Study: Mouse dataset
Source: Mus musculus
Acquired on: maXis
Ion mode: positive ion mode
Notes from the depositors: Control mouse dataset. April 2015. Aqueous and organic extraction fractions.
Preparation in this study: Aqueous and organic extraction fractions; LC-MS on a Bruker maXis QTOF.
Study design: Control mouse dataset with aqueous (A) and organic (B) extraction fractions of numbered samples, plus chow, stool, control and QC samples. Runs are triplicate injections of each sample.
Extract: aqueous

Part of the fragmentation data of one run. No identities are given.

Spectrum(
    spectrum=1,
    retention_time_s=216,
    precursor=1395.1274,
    peak_mz=[326.1707, 373.1292, 454.2313, 669.3190, 1030.4512, 1031.4622, 1032.4659, 1243.0638, 1284.5048, 1293.5446],
    rel=[32, 33, 42, 37, 100, 42, 33, 34, 31, 39]
)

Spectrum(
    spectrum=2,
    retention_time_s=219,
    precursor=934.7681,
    peak_mz=[132.1008, 185.0937, 205.1187, 213.0863, 219.1333, 318.2010, 326.1757, 454.2243, 816.3365, 820.3432],
    rel=[39, 27, 22, 40, 100, 22, 54, 24, 25, 23]
)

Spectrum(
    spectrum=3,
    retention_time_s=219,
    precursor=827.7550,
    peak_mz=[102.0553, 129.1016, 187.0704, 213.0858, 226.1187, 235.0896, 240.1354, 244.1285, 313.1869, 355.1601],
    rel=[15, 100, 15, 17, 30, 15, 19, 20, 17, 15]
)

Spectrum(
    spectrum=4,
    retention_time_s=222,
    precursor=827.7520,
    peak_mz=[129.1018, 130.1048, 183.1486, 185.0914, 213.0862, 226.1175, 240.1345, 244.1302, 258.1082, 344.1252],
    rel=[100, 11, 14, 12, 16, 30, 21, 26, 11, 13]
)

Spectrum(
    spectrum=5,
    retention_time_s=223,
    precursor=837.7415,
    peak_mz=[129.1011, 130.1061, 216.1438, 226.1180, 230.1093, 240.1360, 244.1274, 544.2083, 625.2891, 834.4243],
    rel=[100, 19, 18, 30, 14, 22, 23, 17, 13, 25]
)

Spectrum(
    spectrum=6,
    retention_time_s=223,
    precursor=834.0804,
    peak_mz=[129.1012, 159.1974, 209.0867, 213.0853, 216.1299, 226.1181, 240.1334, 244.1287, 415.1605, 745.8664],
    rel=[100, 19, 18, 32, 21, 25, 41, 43, 22, 18]
)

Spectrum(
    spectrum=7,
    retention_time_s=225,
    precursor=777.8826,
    peak_mz=[133.0598, 143.1154, 187.0709, 227.0652, 244.0925, 245.0766, 258.1067, 288.1190, 316.1128, 387.1509],
    rel=[31, 24, 20, 100, 20, 40, 20, 20, 99, 47]
)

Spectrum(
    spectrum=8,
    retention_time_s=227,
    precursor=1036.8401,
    peak_mz=[227.0677, 245.0737, 258.1060, 288.1137, 298.0967, 316.1125, 387.1545, 388.1539, 486.2161, 1036.8351],
    rel=[31, 18, 16, 35, 20, 96, 100, 15, 16, 19]
)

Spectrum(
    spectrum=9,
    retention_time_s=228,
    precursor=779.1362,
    peak_mz=[133.0592, 159.0742, 187.0713, 227.0656, 245.0775, 258.1068, 288.1196, 316.1131, 317.1136, 387.1518],
    rel=[34, 24, 27, 59, 28, 26, 48, 100, 23, 37]
)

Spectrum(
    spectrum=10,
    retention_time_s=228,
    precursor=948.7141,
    peak_mz=[227.0658, 245.0743, 288.1193, 316.1124, 316.1493, 317.1121, 373.1285, 387.1472, 388.1552, 486.2185],
    rel=[27, 35, 30, 100, 16, 19, 19, 75, 24, 17]
)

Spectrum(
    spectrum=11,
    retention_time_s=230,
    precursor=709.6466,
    peak_mz=[102.0527, 129.1018, 130.1040, 183.1481, 185.0904, 209.0941, 213.0849, 217.0804, 240.1332, 244.1267],
    rel=[23, 100, 21, 28, 37, 17, 53, 39, 30, 19]
)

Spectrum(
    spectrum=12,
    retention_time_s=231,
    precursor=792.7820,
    peak_mz=[129.1001, 143.1178, 173.0545, 190.0808, 227.0632, 245.0748, 316.1132, 387.1516, 388.1547, 472.2089],
    rel=[71, 37, 39, 56, 100, 58, 85, 77, 38, 39]
)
